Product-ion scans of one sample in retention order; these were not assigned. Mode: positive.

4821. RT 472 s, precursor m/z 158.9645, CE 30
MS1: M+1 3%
mz,intensity
90.9769,100
96.0527,19
142.0044,15
106.0484,6
95.0494,4
54.0424,4
53.0390,3
72.0809,3

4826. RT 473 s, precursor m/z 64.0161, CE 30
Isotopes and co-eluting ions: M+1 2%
mz,intensity
61.8909,100
61.5669,99
61.9970,93
52.4444,92
54.4409,92
61.3379,92
62.4941,90
58.9791,89
53.6662,85
61.1208,84
61.4795,84
53.8634,83
56.9951,83
61.7174,83
55.5773,82
54.9351,81
52.9084,80
52.9916,80
58.0249,79
53.1501,74

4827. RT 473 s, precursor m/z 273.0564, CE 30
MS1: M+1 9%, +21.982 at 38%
mz,intensity
205.0688,100
227.0509,13

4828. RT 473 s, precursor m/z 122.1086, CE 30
mz,intensity
76.1030,100
122.1081,31

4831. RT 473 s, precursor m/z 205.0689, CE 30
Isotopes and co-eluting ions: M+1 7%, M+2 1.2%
mz,intensity
205.0689,100
205.1158,1

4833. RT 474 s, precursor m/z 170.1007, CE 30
mz,intensity
170.1001,100
125.1160,1
95.0497,1
92.0494,1
141.0005,1
81.8940,1

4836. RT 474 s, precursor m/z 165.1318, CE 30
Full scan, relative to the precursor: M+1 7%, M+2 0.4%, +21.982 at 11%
mz,intensity
165.1318,100
103.0392,15
105.1104,4
85.0286,3

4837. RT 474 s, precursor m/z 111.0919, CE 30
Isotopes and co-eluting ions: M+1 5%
mz,intensity
111.0920,100
70.0654,21

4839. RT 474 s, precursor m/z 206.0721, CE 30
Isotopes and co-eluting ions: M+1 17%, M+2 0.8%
mz,intensity
206.0724,100
206.0264,1

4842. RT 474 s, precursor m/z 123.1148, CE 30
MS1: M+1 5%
mz,intensity
77.1093,100
123.1149,32

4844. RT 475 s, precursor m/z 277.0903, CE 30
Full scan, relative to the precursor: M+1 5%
mz,intensity
277.0901,100
148.1122,1
84.0809,1

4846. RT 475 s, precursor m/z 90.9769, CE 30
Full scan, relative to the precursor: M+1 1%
mz,intensity
68.5761,100
88.0865,95
52.7278,91

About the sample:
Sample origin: Homo sapiens
Instrument: Thermo Q Exactive Plus Orbitrap
Method: HILIC, positive mode
Material: jejunum lumen supernatant
Time: time point 7
Sample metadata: factor: Time point 7
Project: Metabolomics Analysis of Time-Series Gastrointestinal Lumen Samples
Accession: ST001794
